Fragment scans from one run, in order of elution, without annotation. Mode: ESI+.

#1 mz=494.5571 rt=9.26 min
226.945[6] 263.144[4] 282.177[4] 288.916[3] 291.273[3] 292.085[3] 325.255[4] 356.832[4] 371.976[3] 386.219[3] 395.219[3] 410.289[4] 451.164[3] 479.184[3] 491.294[5] 491.336[3] 491.521[3] 491.712[3] 492.216[3] 492.300[4] 492.540[6] 494.564[100]

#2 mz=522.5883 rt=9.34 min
177.056[36] 199.063[49] 221.084[33] 234.072[35] 252.127[36] 268.267[34] 270.316[88] 299.339[46] 315.219[56] 327.165[40] 352.743[52] 378.279[36] 400.276[37] 455.275[57] 455.305[33] 475.328[33] 475.380[36] 479.260[100] 519.313[37] 520.275[36] 520.439[35] 520.583[68]

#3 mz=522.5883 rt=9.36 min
131.032[2] 166.092[3] 177.114[2] 196.066[2] 249.149[2] 252.882[2] 255.927[3] 270.310[4] 279.263[2] 303.260[4] 319.918[2] 336.092[2] 389.274[2] 411.245[2] 432.825[2] 464.507[2] 479.265[3] 480.267[4] 481.304[2] 519.352[3] 520.574[2] 522.594[100]

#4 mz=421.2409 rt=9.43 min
193.992[2] 196.996[21] 197.995[3] 208.946[2] 217.155[2] 218.926[2] 255.045[2] 259.761[2] 270.229[2] 288.916[2] 302.206[2] 309.120[48] 309.179[2] 310.123[16] 344.210[2] 364.284[2] 372.209[3] 382.326[2] 394.205[2] 419.270[6] 419.313[4] 421.244[100]

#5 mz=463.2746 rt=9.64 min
112.042[29] 185.009[43] 215.067[36] 223.070[35] 226.946[33] 287.143[37] 318.158[31] 362.346[45] 393.209[47] 398.696[42] 418.033[44] 419.345[42] 420.311[35] 421.172[37] 423.250[35] 423.319[100] 425.284[38] 453.309[44] 460.235[36] 460.833[43] 461.264[33] 461.322[39]

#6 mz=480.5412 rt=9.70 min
170.965[88] 181.115[90] 182.188[64] 207.105[100] 213.113[90] 228.069[63] 239.046[81] 270.309[66] 278.964[61] 323.231[68] 333.150[68] 366.397[59] 446.728[83] 465.528[83] 470.351[83] 477.298[75] 478.353[61]

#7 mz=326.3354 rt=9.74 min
111.117[1] 117.097[2] 130.122[1] 158.155[1] 158.959[1] 159.005[1] 163.142[1] 171.184[1] 193.187[2] 200.201[2] 219.114[1] 219.916[2] 256.261[11] 257.103[1] 257.264[2] 284.287[2] 286.301[1] 301.295[1] 306.174[1] 309.320[1] 311.287[1] 326.340[100]

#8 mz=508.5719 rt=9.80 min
133.100[7] 164.074[7] 165.087[15] 189.799[8] 238.901[7] 257.272[9] 263.238[7] 280.296[9] 284.295[7] 292.215[8] 306.129[7] 317.140[7] 335.191[7] 368.197[8] 372.302[7] 422.321[7] 438.241[15] 438.278[7] 506.315[9] 506.470[7] 506.573[7] 508.576[100]

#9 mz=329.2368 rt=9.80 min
110.104[12] 262.170[8] 267.270[9] 268.254[10] 285.288[11] 286.278[19] 303.287[8] 327.186[10] 327.215[10] 327.240[8] 327.330[8] 329.241[100]

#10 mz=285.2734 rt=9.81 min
88.125[4] 101.052[3] 103.072[6] 107.087[4] 111.080[4] 117.117[4] 125.095[5] 131.107[4] 135.113[6] 139.110[9] 145.119[11] 159.133[4] 167.140[5] 177.161[4] 187.080[4] 187.167[6] 191.175[4] 205.172[4] 243.229[6] 247.251[4] 265.249[4] 285.278[100]

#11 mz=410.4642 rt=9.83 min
125.022[8] 131.096[11] 170.159[8] 173.079[9] 175.151[8] 189.169[9] 215.046[7] 226.955[11] 244.296[7] 253.189[9] 270.200[11] 272.936[9] 291.073[7] 294.229[9] 297.224[7] 333.273[22] 340.238[8] 343.122[9] 347.171[10] 371.316[10] 393.376[9] 410.466[100]

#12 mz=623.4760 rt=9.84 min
203.104[10] 207.141[10] 209.154[11] 245.106[10] 250.073[11] 339.146[10] 349.227[11] 391.288[10] 451.333[20] 475.334[35] 476.365[12] 476.435[13] 477.391[10] 531.411[19] 532.404[14] 549.408[14] 550.420[16] 605.491[10] 620.542[19] 621.440[15] 621.555[10] 623.484[100]

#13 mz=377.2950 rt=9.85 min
98.970[39] 111.115[55] 151.094[47] 183.095[59] 198.143[50] 221.943[39] 229.098[52] 293.216[39] 294.219[49] 295.244[42] 309.125[43] 309.156[43] 315.852[52] 317.187[40] 326.258[65] 329.242[51] 333.266[51] 333.295[43] 335.271[50] 375.248[100] 375.308[46] 375.370[42]

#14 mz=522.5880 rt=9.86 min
111.037[2] 158.020[2] 165.049[2] 169.117[2] 224.055[2] 226.964[2] 241.944[2] 261.133[2] 270.275[2] 329.234[2] 406.291[2] 417.260[2] 451.303[2] 453.394[2] 455.256[2] 455.313[3] 479.171[2] 503.322[2] 520.219[2] 520.347[2] 520.571[4] 522.594[100]

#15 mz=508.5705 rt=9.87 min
140.045[7] 156.986[8] 195.061[7] 246.866[7] 256.293[9] 273.130[8] 308.890[8] 373.217[9] 375.265[8] 377.308[9] 408.299[8] 427.375[10] 435.362[6] 437.233[8] 441.335[9] 463.320[9] 464.328[8] 492.551[8] 493.537[7] 499.342[9] 506.349[8] 508.575[100]

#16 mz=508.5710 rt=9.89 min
107.084[7] 113.055[6] 144.080[8] 173.087[7] 205.191[7] 226.948[7] 232.114[6] 247.113[6] 256.267[7] 256.298[10] 257.278[7] 283.304[8] 284.283[7] 299.210[6] 348.169[6] 392.251[7] 438.235[6] 439.140[10] 442.347[6] 487.356[8] 505.368[8] 508.577[100]

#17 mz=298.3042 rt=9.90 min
59.004[5] 170.977[5] 180.168[5] 217.877[5] 237.125[7] 259.059[5] 263.237[5] 283.167[4] 298.308[100]

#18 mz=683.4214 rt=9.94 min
162.054[70] 221.066[68] 226.950[80] 243.943[71] 289.192[64] 297.833[79] 346.799[79] 386.232[68] 387.240[68] 389.346[82] 441.365[75] 442.846[100] 485.384[71] 532.331[66] 564.924[79] 572.356[68] 576.253[64] 613.333[96] 626.422[70] 658.199[75] 679.405[73] 681.392[70]

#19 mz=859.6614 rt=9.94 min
106.951[8] 151.036[7] 158.968[7] 226.948[7] 233.905[8] 293.009[6] 379.214[8] 380.339[8] 429.041[7] 432.354[6] 441.293[28] 441.334[100] 442.134[6] 442.332[24] 443.338[10] 445.997[7] 496.604[7] 558.438[7] 559.148[7] 584.929[7] 634.889[7] 859.670[12]

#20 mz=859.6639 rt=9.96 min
95.089[9] 158.965[9] 213.006[9] 226.948[12] 266.137[7] 383.333[8] 393.297[11] 396.360[8] 403.101[7] 422.888[9] 434.878[7] 441.331[100] 442.336[35] 449.172[7] 466.535[11] 485.348[13] 543.785[8] 584.886[7] 615.199[8] 651.867[7] 701.317[7] 857.502[8]

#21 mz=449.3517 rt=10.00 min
140.005[10] 174.935[10] 226.949[15] 243.938[11] 263.189[12] 271.202[12] 290.217[11] 308.225[16] 310.887[13] 319.223[46] 320.230[16] 321.233[12] 351.132[11] 378.921[12] 379.130[11] 409.386[11] 432.352[12] 446.314[12] 447.184[14] 447.272[25] 447.359[10] 449.357[100]

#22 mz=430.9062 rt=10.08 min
97.098[6] 133.084[8] 157.101[8] 158.962[10] 159.958[7] 226.951[100] 252.879[9] 295.217[6] 295.963[7] 320.869[6] 335.950[7] 349.275[7] 361.102[6] 364.901[6] 387.353[7] 412.322[7] 413.347[6] 415.255[12] 428.236[7] 428.385[6] 429.256[12] 429.317[24]

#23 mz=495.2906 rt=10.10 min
103.077[16] 116.081[14] 215.084[14] 226.950[100] 242.285[14] 243.976[15] 270.311[16] 294.935[27] 320.175[15] 356.904[15] 362.074[15] 362.926[37] 430.245[14] 439.321[14] 449.179[15] 452.768[15] 453.786[21] 455.314[14] 464.275[37] 492.545[35] 493.299[20] 493.560[32]

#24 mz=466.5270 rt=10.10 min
158.960[6] 226.949[5] 265.959[7] 270.338[6] 288.153[5] 308.226[6] 383.169[5] 394.112[6] 403.160[8] 410.325[5] 463.274[16] 463.774[12] 464.515[5] 466.534[100]

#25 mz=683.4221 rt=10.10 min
109.102[36] 147.123[48] 168.933[35] 173.077[51] 183.140[36] 252.275[43] 263.164[37] 337.103[36] 351.151[36] 378.217[47] 413.255[64] 418.323[36] 436.884[38] 444.870[37] 481.903[35] 493.551[45] 494.555[37] 495.301[100] 658.815[40] 660.804[47] 666.639[58] 679.403[39]

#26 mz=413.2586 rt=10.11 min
97.098[10] 110.104[7] 149.143[8] 164.123[10] 166.993[7] 213.101[9] 235.239[7] 255.176[9] 302.106[6] 313.257[8] 327.197[9] 341.238[7] 343.138[7] 347.328[7] 371.163[9] 371.324[6] 372.157[8] 410.468[13] 410.987[11] 411.348[9] 411.471[25] 413.263[100]

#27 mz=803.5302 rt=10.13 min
226.949[6] 301.140[11] 302.144[3] 413.264[100] 414.267[37] 415.276[7] 430.908[4] 799.485[4] 803.541[4]

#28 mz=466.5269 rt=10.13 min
107.043[5] 168.075[6] 197.974[5] 242.297[6] 243.283[5] 249.051[6] 265.950[5] 283.181[6] 307.817[6] 338.244[5] 387.254[5] 397.759[8] 422.972[5] 423.291[9] 427.302[5] 463.264[7] 463.305[4] 463.772[8] 464.129[5] 464.297[11] 466.533[100]

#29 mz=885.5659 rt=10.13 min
158.964[8] 226.951[12] 246.935[7] 270.972[8] 362.964[8] 363.249[8] 371.803[7] 411.474[7] 413.264[39] 414.269[13] 459.979[10] 493.351[7] 494.564[51] 495.298[100] 495.454[7] 495.564[20] 496.302[57] 497.304[10] 650.138[8] 748.836[8] 824.484[8] 883.561[10]

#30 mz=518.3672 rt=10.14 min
174.936[22] 226.955[38] 244.941[22] 270.311[44] 293.230[22] 293.288[26] 303.093[21] 305.129[36] 306.140[31] 307.122[21] 310.905[25] 361.189[61] 413.263[36] 418.254[23] 451.381[42] 473.314[100] 474.317[48] 504.296[22] 515.351[27] 516.282[25] 516.490[28] 518.374[26]

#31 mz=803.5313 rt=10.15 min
120.985[8] 165.088[7] 189.014[7] 226.950[19] 301.137[22] 302.138[13] 303.069[8] 336.314[7] 362.931[10] 376.215[8] 411.483[7] 413.264[100] 414.269[31] 415.269[8] 498.892[8] 531.852[7] 566.896[13] 594.357[7] 647.887[7] 663.847[8] 799.481[9] 801.484[8]

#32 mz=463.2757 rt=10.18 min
135.006[31] 137.023[25] 138.101[32] 158.967[72] 193.082[22] 226.952[60] 252.246[29] 255.220[34] 257.933[24] 356.261[24] 373.209[24] 393.202[36] 415.194[22] 419.337[27] 423.322[22] 424.328[24] 434.997[31] 452.768[35] 460.786[24] 461.064[32] 461.255[30] 463.281[100]

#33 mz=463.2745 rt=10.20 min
155.138[29] 159.962[26] 162.213[28] 191.104[26] 214.254[26] 222.117[28] 226.952[45] 276.125[28] 276.188[28] 373.213[26] 375.165[27] 393.209[62] 406.825[25] 421.382[40] 423.323[50] 427.355[29] 441.330[25] 460.282[28] 460.803[43] 461.205[28] 461.269[26] 463.278[100]

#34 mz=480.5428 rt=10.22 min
120.067[3] 129.046[3] 210.116[5] 218.119[4] 242.282[4] 254.277[5] 256.299[5] 268.303[3] 291.216[3] 293.100[3] 343.226[3] 353.183[3] 393.235[3] 412.231[3] 431.666[4] 433.347[3] 435.076[3] 440.302[3] 442.317[3] 477.152[3] 478.533[3] 480.549[100]

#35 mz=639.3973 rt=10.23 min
158.959[10] 159.978[9] 167.101[8] 197.082[9] 199.096[9] 243.094[9] 276.264[9] 284.290[18] 285.295[8] 285.319[10] 286.305[9] 297.197[11] 362.911[10] 396.308[10] 412.287[9] 419.288[9] 459.224[11] 516.201[8] 569.300[10] 570.308[14] 637.454[11] 639.406[100]

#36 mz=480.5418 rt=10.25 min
109.096[4] 112.122[5] 149.129[3] 200.173[4] 213.156[4] 226.250[8] 240.269[3] 244.296[4] 254.284[6] 256.294[6] 258.306[4] 281.168[3] 293.107[4] 297.725[3] 341.139[4] 398.148[4] 416.789[3] 439.313[4] 464.524[4] 477.278[4] 477.365[4] 480.547[100]

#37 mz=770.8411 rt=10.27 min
118.078[16] 158.961[37] 226.948[100] 273.134[19] 294.934[23] 338.113[15] 362.933[45] 430.917[27] 469.333[16] 476.731[22] 498.898[30] 522.620[15] 564.360[18] 566.878[22] 631.482[17] 634.885[31] 647.478[17] 688.038[20] 702.863[24] 703.848[16] 728.794[16] 770.835[25]

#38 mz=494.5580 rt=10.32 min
158.964[22] 175.112[17] 185.969[18] 206.806[20] 207.097[17] 226.949[100] 242.281[30] 243.281[21] 270.325[21] 341.126[18] 362.929[21] 434.392[21] 453.798[27] 455.344[52] 455.793[17] 463.791[20] 477.570[18] 481.820[17] 490.880[18] 491.305[41] 492.298[37] 492.549[84]

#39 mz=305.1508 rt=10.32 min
129.989[93] 137.105[79] 169.117[100] 203.090[66] 219.067[92] 236.927[70] 295.173[88] 302.131[66] 303.100[69] 303.138[77]

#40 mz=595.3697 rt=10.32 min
165.050[38] 171.061[41] 193.193[46] 198.869[59] 217.103[46] 226.951[76] 252.871[39] 314.168[80] 320.866[44] 362.927[40] 388.851[46] 395.061[44] 427.241[54] 435.475[41] 442.288[44] 459.339[40] 493.556[41] 525.286[100] 538.585[40] 547.783[53] 563.381[56] 576.682[39]

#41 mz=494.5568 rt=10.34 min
185.134[20] 211.208[17] 226.951[100] 270.308[15] 288.938[21] 294.930[18] 330.282[14] 332.181[14] 362.925[24] 367.102[15] 370.232[16] 372.967[21] 426.200[16] 427.191[14] 427.284[19] 455.287[18] 464.262[14] 491.232[14] 491.292[25] 492.301[17] 492.542[20] 492.790[16]

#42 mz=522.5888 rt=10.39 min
131.083[1] 134.099[1] 166.089[1] 184.888[1] 250.889[1] 252.879[1] 270.312[2] 320.859[2] 376.354[1] 388.853[1] 433.235[1] 437.180[1] 456.836[1] 477.342[1] 496.195[1] 503.291[1] 519.177[1] 519.325[1] 520.175[1] 520.330[1] 520.583[4] 522.596[100]

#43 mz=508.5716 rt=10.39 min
90.977[56] 129.993[53] 226.955[100] 254.283[56] 256.300[60] 263.707[51] 264.231[55] 285.820[55] 295.166[79] 303.901[72] 306.896[55] 315.187[49] 324.894[51] 328.859[53] 367.258[55] 441.176[51] 462.279[51] 465.310[51] 467.790[59] 495.255[53] 506.319[59] 506.562[81]

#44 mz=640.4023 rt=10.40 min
158.963[16] 199.169[16] 224.050[15] 274.144[15] 283.264[21] 284.254[17] 289.110[15] 294.937[18] 301.218[17] 311.296[22] 391.197[23] 432.916[15] 486.278[21] 505.321[15] 529.711[18] 569.314[41] 576.266[22] 592.282[16] 625.370[15] 637.446[17] 638.665[23] 640.412[100]

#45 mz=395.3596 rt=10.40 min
121.994[6] 133.100[8] 143.079[8] 145.098[7] 157.099[7] 159.117[7] 161.130[8] 173.124[8] 175.102[6] 176.117[10] 177.162[10] 185.128[8] 199.091[8] 226.167[7] 227.183[8] 230.175[11] 242.192[8] 255.217[10] 325.008[7] 325.066[10] 359.190[9] 393.208[100]

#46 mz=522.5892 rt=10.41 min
184.892[1] 216.919[1] 235.175[1] 242.276[1] 249.922[1] 270.316[5] 291.233[1] 322.866[1] 331.843[1] 361.082[1] 381.367[1] 382.954[1] 385.226[1] 392.383[1] 477.331[1] 490.826[1] 504.542[1] 507.143[1] 511.126[1] 520.340[1] 520.586[2] 522.595[100]

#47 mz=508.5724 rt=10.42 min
211.113[7] 221.146[7] 226.947[16] 252.879[6] 255.217[6] 256.263[12] 256.295[11] 257.263[6] 265.958[7] 270.970[7] 294.311[7] 421.206[6] 437.231[12] 441.271[7] 467.353[6] 471.275[7] 500.816[7] 506.274[7] 506.305[6] 506.368[6] 506.570[6] 508.579[100]

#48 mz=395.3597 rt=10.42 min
105.067[12] 117.067[12] 137.135[12] 145.099[12] 147.113[9] 159.005[10] 159.112[21] 162.046[11] 167.032[8] 168.109[9] 174.128[9] 179.869[11] 205.197[11] 212.091[10] 227.174[19] 235.233[11] 251.877[9] 276.277[11] 285.231[9] 377.316[10] 383.332[10] 393.211[100]

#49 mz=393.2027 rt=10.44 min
68.960[4] 111.115[6] 145.102[6] 149.019[8] 158.965[16] 161.122[5] 175.107[5] 187.149[5] 193.198[5] 226.946[4] 267.118[6] 271.094[5] 315.304[6] 323.359[4] 339.288[4] 343.392[6] 359.782[5] 361.188[5] 391.099[5] 391.177[4] 391.296[4] 393.207[100]

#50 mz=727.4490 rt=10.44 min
167.060[9] 184.899[10] 217.059[9] 226.946[19] 242.920[9] 271.150[9] 317.148[10] 336.924[9] 362.926[13] 463.242[10] 476.265[10] 489.073[9] 498.427[9] 501.230[9] 524.826[9] 579.654[10] 611.412[10] 685.446[11] 708.157[9] 723.569[9] 725.438[12] 727.457[100]

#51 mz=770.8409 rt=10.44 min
129.991[13] 134.016[13] 158.964[13] 203.067[13] 204.918[12] 226.948[100] 275.035[13] 294.964[18] 300.962[16] 354.741[14] 362.924[32] 430.903[30] 498.900[21] 566.895[30] 630.582[14] 634.879[26] 648.870[14] 698.776[13] 701.400[14] 766.542[15] 767.527[14] 770.843[14]

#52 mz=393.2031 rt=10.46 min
109.104[8] 110.861[5] 149.024[6] 158.960[8] 226.946[7] 257.094[6] 314.160[6] 323.242[8] 391.189[6] 393.207[100]

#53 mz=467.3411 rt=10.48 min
180.093[12] 190.120[13] 197.964[11] 199.147[13] 218.081[11] 226.953[29] 265.963[20] 266.961[12] 328.754[13] 362.934[11] 373.218[11] 380.881[16] 397.211[10] 398.196[13] 403.160[12] 425.157[10] 429.411[11] 432.787[11] 464.303[15] 465.227[10] 465.262[14] 467.343[100]

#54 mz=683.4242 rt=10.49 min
149.087[7] 158.964[17] 224.950[7] 311.301[7] 312.859[7] 347.176[7] 397.338[7] 480.248[7] 496.263[7] 505.351[8] 519.389[7] 520.359[8] 522.597[7] 534.301[8] 540.275[8] 613.339[10] 619.425[10] 642.089[7] 661.689[8] 679.482[10] 681.480[10] 683.432[100]

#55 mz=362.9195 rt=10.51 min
52.009[7] 90.976[10] 158.961[64] 159.970[9] 190.026[9] 226.949[100] 236.125[8] 293.168[7] 293.206[8] 294.929[7] 297.056[8] 305.148[7] 306.150[12] 345.261[6] 360.140[8] 361.101[5] 361.143[14] 361.203[7] 361.242[14] 361.365[9]

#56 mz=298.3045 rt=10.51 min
146.915[44] 161.016[43] 184.888[100] 193.840[46] 261.156[51] 278.282[36] 279.130[26] 279.212[36]

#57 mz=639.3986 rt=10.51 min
129.986[9] 132.985[8] 158.963[8] 165.082[8] 174.949[10] 226.952[8] 232.976[8] 255.226[11] 296.332[10] 351.207[11] 362.915[8] 369.902[9] 436.954[9] 437.162[8] 507.308[9] 527.207[9] 569.325[10] 570.261[9] 619.469[8] 637.150[8] 637.409[10] 639.408[100]

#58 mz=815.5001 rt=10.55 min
226.950[20] 270.974[8] 321.872[10] 336.957[8] 369.198[8] 374.910[10] 391.134[9] 401.946[7] 431.916[11] 441.306[9] 445.348[9] 472.415[7] 477.351[7] 503.313[7] 514.867[7] 541.904[8] 566.880[10] 601.168[12] 747.355[8] 782.267[10] 813.583[9] 815.501[100]

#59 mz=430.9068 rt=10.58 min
116.057[9] 123.119[8] 133.083[13] 158.961[11] 189.163[8] 226.949[100] 227.053[10] 227.139[8] 228.956[9] 265.165[6] 294.936[7] 360.915[7] 362.929[10] 411.700[6] 412.383[10] 415.257[11] 427.276[6] 428.280[7] 428.360[7] 429.276[18] 429.317[26] 429.392[7]

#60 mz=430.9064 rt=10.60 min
149.129[4] 150.024[4] 153.028[4] 158.964[19] 160.971[4] 204.103[4] 226.950[100] 227.959[4] 228.956[7] 231.163[5] 259.114[4] 270.193[5] 311.287[4] 320.873[4] 362.928[6] 365.106[4] 381.343[4] 397.340[5] 427.202[4] 429.174[6] 429.241[5] 429.316[16]

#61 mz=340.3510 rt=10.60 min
147.058[7] 184.884[10] 227.005[8] 228.234[7] 255.080[7] 272.962[7] 281.168[7] 284.295[13] 285.940[8] 301.058[8] 301.204[6] 323.162[7] 329.689[8] 338.189[8] 338.342[9] 340.354[100]

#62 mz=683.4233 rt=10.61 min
158.959[8] 200.114[8] 290.146[7] 297.282[8] 298.285[6] 311.280[6] 430.916[8] 441.294[6] 442.304[7] 478.952[8] 498.306[9] 513.883[9] 523.593[9] 561.444[7] 597.345[6] 613.337[14] 650.909[8] 660.787[7] 667.460[6] 668.381[8] 681.428[9] 683.433[100]

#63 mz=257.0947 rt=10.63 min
123.113[5] 180.061[7] 185.126[6] 195.056[6] 240.263[6] 255.128[5] 255.160[6] 255.201[7] 257.097[100]

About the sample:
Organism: Cyanobacteria
Mass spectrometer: maXis
Preparation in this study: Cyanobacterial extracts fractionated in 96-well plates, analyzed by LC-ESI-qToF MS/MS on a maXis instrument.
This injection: method: LC-ESI-qToF MS/MS, maXis
Dataset: Cyanobacteria
